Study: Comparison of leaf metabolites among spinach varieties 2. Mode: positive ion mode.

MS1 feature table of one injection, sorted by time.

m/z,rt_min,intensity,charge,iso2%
405.207,8.85,1.0e4,-,-
691.045,8.95,2.5e4,-,-
611.288,8.95,1.4e4,-,-
921.387,8.95,1.3e4,-,-
789.766,9.01,1.9e4,-,-
359.737,9.04,1.1e4,-,-
249.207,9.07,1.3e4,-,-
614.243,9.16,2.6e4,-,-
425.250,9.16,1.5e4,-,-
789.751,9.19,2.0e4,-,-
502.577,9.19,1.4e4,-,-
614.270,9.26,2.6e4,-,-
552.847,9.26,2.2e4,-,-
394.893,9.26,1.8e4,-,-
541.282,9.26,1.7e4,-,-
425.267,9.26,1.5e4,-,-
502.588,9.26,1.5e4,-,-
368.568,9.26,1.1e4,-,-
612.209,9.26,1.0e4,-,-
308.092,9.29,1.1e4,-,-
394.880,9.32,1.5e4,-,-
921.362,9.35,1.3e4,-,-
614.241,9.44,2.6e4,-,-
552.819,9.44,1.9e4,-,-
789.739,9.44,1.7e4,-,-
249.207,9.44,1.1e4,-,-
691.023,9.47,2.6e4,-,-
394.875,9.47,1.9e4,-,-
425.249,9.47,1.7e4,-,-
502.564,9.47,1.6e4,-,-
460.686,9.47,1.4e4,-,-
368.551,9.47,1.2e4,-,-
377.042,9.50,3.0e4,-,-
691.047,9.50,1.6e4,-,-
230.991,9.50,1.4e4,-,-
1105.642,9.50,1.3e4,-,-
552.841,9.50,1.1e4,-,-
1382.003,9.60,1.6e4,-,-
921.357,9.60,1.5e4,-,-
210.061,9.60,1.3e4,-,-
423.018,9.60,1.2e4,-,-
249.207,9.60,1.1e4,-,-
230.991,9.66,1.7e4,-,-
1105.615,9.66,1.4e4,-,-
614.248,9.69,2.5e4,-,-
552.825,9.69,2.1e4,-,-
425.252,9.69,1.4e4,-,-
460.691,9.69,1.3e4,-,-
210.061,9.76,1.2e4,-,-
249.207,9.79,1.1e4,-,-
691.014,9.82,2.2e4,-,-
789.725,9.82,1.8e4,-,-
394.896,9.95,1.7e4,-,-
1105.667,9.95,1.3e4,-,-
691.035,10.01,3.1e4,-,-
789.748,10.01,2.7e4,-,-
614.254,10.01,2.5e4,-,-
1382.023,10.01,2.1e4,-,-
921.368,10.01,1.9e4,-,-
552.832,10.01,1.9e4,-,-
552.824,10.01,1.7e4,-,-
394.880,10.01,1.7e4,-,-
425.254,10.01,1.5e4,-,-
425.259,10.01,1.4e4,-,-
368.555,10.01,1.2e4,-,-
460.694,10.01,1.2e4,-,-
502.576,10.01,1.1e4,-,-
269.805,10.04,1.0e4,-,-
368.562,10.04,1.0e4,-,-
541.281,10.07,1.2e4,-,-
552.857,10.10,1.5e4,-,-
425.276,10.10,1.2e4,-,-
1382.057,10.13,1.3e4,-,-
236.185,10.13,1.2e4,-,-
789.765,10.20,1.7e4,-,-
906.428,10.26,3.2e4,-,-
691.047,10.26,2.4e4,-,-
614.259,10.26,2.1e4,-,-
394.889,10.26,1.8e4,-,-
502.577,10.26,1.6e4,-,-
921.383,10.26,1.5e4,-,-
438.981,10.26,1.2e4,-,-
460.702,10.26,1.2e4,-,-
359.735,10.26,1.0e4,-,-
614.268,10.29,2.4e4,-,-
552.843,10.29,2.0e4,-,-
425.267,10.29,1.4e4,-,-
502.585,10.29,1.3e4,-,-
460.706,10.29,1.2e4,-,-
210.062,10.32,2.3e4,-,-
230.991,10.32,1.8e4,-,-
402.089,10.32,1.4e4,-,-
1105.617,10.32,1.3e4,-,-
541.281,10.32,1.1e4,-,-
423.018,10.35,1.4e4,-,-
906.929,10.38,3.0e4,1,-
907.430,10.38,1.5e4,2,-
1105.651,10.38,1.4e4,-,-
249.207,10.38,1.2e4,-,-
230.990,10.42,1.7e4,-,-
